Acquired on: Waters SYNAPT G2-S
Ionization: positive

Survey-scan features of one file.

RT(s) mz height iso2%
987 628.4958 5.8e2 -
987 578.1260 4.5e2 -
990 696.6474 1.2e3 -
990 549.4810 1.1e3 -
990 556.4372 8.8e2 -
990 540.4454 7.5e2 -
990 838.2413 6.7e2 -
990 760.5712 5.6e2 -
990 728.5720 4.3e2 -
995 150.1130 9.3e2 -
995 836.7528 8.2e2 -
995 788.6070 8.0e2 -
995 765.5414 7.4e2 -
995 644.4927 7.4e2 -
995 407.3345 6.1e2 -
995 149.0601 5.5e2 -
995 264.1957 5.2e2 -
995 346.3049 3.3e2 -
999 297.2165 1.1e3 -
999 195.1555 8.4e2 -
999 103.0760 5.9e2 -
999 665.4519 5.4e2 -
999 270.3153 4.7e2 -
999 207.1483 4.7e2 -
999 370.3866 3.0e2 -
1004 399.2483 9.3e2 -
1004 279.2065 5.2e2 -
1004 774.5996 4.4e2 -
1004 208.1332 4.0e2 -
1007 206.1174 1.1e3 -
1007 170.1369 8.8e2 -
1007 848.7773 8.5e2 -
1007 831.6888 7.9e2 -
1007 363.3102 7.7e2 -
1007 371.1003 6.5e2 -
1007 212.1633 6.4e2 -
1007 236.1644 5.8e2 -
1007 752.6396 5.8e2 -
1007 811.5866 4.5e2 -
1007 281.0987 4.0e2 -
1012 764.2147 9.6e2 -
1012 579.5343 9.2e2 -
1012 186.1857 8.7e2 -
1012 740.4636 4.3e2 -
1015 764.5324 1.2e3 -
1015 212.1649 7.6e2 -
1015 195.1172 6.6e2 -
1015 792.6681 6.4e2 -
1015 256.2631 6.4e2 -
1015 649.6111 4.7e2 -
1019 810.7392 8.4e2 -
1019 227.2022 8.3e2 -
1019 821.7353 7.2e2 -
1019 696.4351 6.7e2 -
1019 468.3913 5.9e2 -
1019 281.1859 5.8e2 -
1019 175.1333 4.8e2 -
1019 565.5625 4.5e2 -
1019 164.1077 3.6e2 -
1024 311.2037 8.8e2 -
1024 600.4668 8.6e2 -
1024 226.1435 7.8e2 -
1024 824.7509 5.9e2 -
1024 211.1812 5.1e2 -
1024 663.6262 5.0e2 -
1024 207.1855 4.9e2 -
1024 765.6508 4.9e2 -
1024 845.6856 4.8e2 -
1024 365.1557 4.8e2 -
1024 804.6423 3.8e2 -
1027 710.2007 1.0e3 -
1027 723.5189 9.8e2 -
1027 505.1066 9.6e2 -
1027 564.3584 8.9e2 -
1027 195.1228 7.6e2 -
1027 696.6375 6.7e2 -
1027 430.3833 6.5e2 -
1027 224.1646 6.4e2 -
1027 526.4299 6.0e2 -
1027 540.4417 5.5e2 -
1027 325.2125 5.3e2 -
1027 324.2013 4.8e2 -
1027 221.1383 4.8e2 -
1032 519.1366 1.1e3 -
1032 210.1854 9.5e2 -
1032 427.3883 9.5e2 -
1032 432.2790 8.5e2 -
1032 238.1802 6.2e2 -
1032 822.7630 6.0e2 -
1032 441.3201 5.7e2 -
1032 222.0848 5.4e2 -
1032 811.7509 4.5e2 -
1032 228.2320 4.5e2 -
1036 476.3040 9.9e2 -
1036 234.1835 6.9e2 -
1036 797.7406 6.8e2 -
1036 401.2377 6.5e2 -
1036 256.2636 6.5e2 -
1036 262.1805 6.3e2 -
1036 614.4842 5.2e2 -
1036 162.0915 4.7e2 -
1036 765.6662 4.1e2 -
1036 809.7444 3.9e2 -
1036 482.4046 3.8e2 -
1036 271.1544 3.4e2 -
1041 760.5825 7.8e2 -
1041 788.6169 7.5e2 -
1041 825.7659 6.4e2 -
1041 312.3601 5.8e2 -
1041 838.7762 5.4e2 -
1041 495.2644 5.3e2 -
1041 792.6598 5.1e2 -
1041 318.2788 5.1e2 -
1041 327.9658 4.9e2 -
1041 118.0656 4.9e2 -
1041 391.3405 4.8e2 -
1041 570.4561 4.5e2 -
1041 355.2171 4.2e2 -
1041 196.1707 4.1e2 -
1041 830.6659 4.0e2 -
1041 609.3910 3.9e2 -
1044 846.7476 6.3e2 -
1044 546.3985 6.1e2 -
1048 539.1627 9.4e2 -
1048 732.5460 5.7e2 -
1048 225.1608 5.7e2 -
1048 842.6592 5.4e2 -
1048 211.1814 5.0e2 -
1048 835.7534 4.9e2 -
1048 703.5087 4.5e2 -
1052 237.1600 9.2e2 -
1052 848.7713 8.5e2 -
1052 388.2524 6.9e2 -
1052 758.5666 6.7e2 -
1052 764.2044 6.7e2 -
1052 371.0623 5.2e2 -
1052 502.3719 4.8e2 -
1052 299.1616 4.6e2 -
1052 282.2786 4.3e2 -
1056 577.5219 8.5e2 -
1056 820.7275 7.3e2 -
1056 399.3554 5.2e2 -
1056 521.1355 4.7e2 -
1056 460.4768 3.4e2 -
1061 228.1021 8.0e2 -
1061 250.1794 5.7e2 -
1061 224.1646 5.3e2 -
1061 180.1020 4.7e2 -
1061 369.3513 4.6e2 -
1061 651.1439 4.3e2 -
1061 789.6385 4.1e2 -
1061 451.3617 4.1e2 -
1061 267.9982 4.0e2 -
1064 750.5199 1.2e3 -
1064 786.5908 1.0e3 -
1064 552.6344 8.4e2 -
1064 603.5339 8.1e2 -
1064 808.7375 7.1e2 -
1064 376.3575 5.8e2 -
1064 801.6260 5.5e2 -
1064 844.6771 5.1e2 -
1064 577.3662 4.3e2 -
1064 775.6189 3.1e2 -
1069 608.3871 1.2e3 -
1069 763.2029 9.5e2 -
1069 459.2789 8.0e2 -
1069 225.1961 7.8e2 -
1069 740.4595 6.8e2 -
1069 400.3609 5.0e2 -
1069 615.4520 4.8e2 -
1069 774.5889 4.8e2 -
1069 828.5112 4.2e2 -
1069 436.3560 3.8e2 -
1069 764.5478 3.3e2 -
1073 520.1379 6.4e2 -
1073 516.5400 5.6e2 -
1073 179.1181 4.9e2 -
1073 503.3062 4.6e2 -
1073 782.1495 4.3e2 -
1073 226.2162 3.5e2 -
1076 495.4377 7.0e2 -
1076 820.7398 6.8e2 -
1076 327.0772 5.7e2 -
1076 297.2975 4.1e2 -
1076 181.1582 3.9e2 -
1081 292.1901 5.5e2 -
1081 252.1963 5.3e2 -
1081 524.4738 4.7e2 -
1081 121.1020 3.8e2 -
1085 476.3048 1.0e3 -
1085 290.1744 6.0e2 -
1085 845.7050 5.9e2 -
1085 236.2007 5.6e2 -
1085 344.2983 5.2e2 -
1085 688.5223 5.0e2 -
1085 391.3408 4.8e2 -
1085 780.7101 4.2e2 -
1089 693.1725 9.5e2 -
1089 158.1543 7.4e2 -
1089 549.4788 6.9e2 -
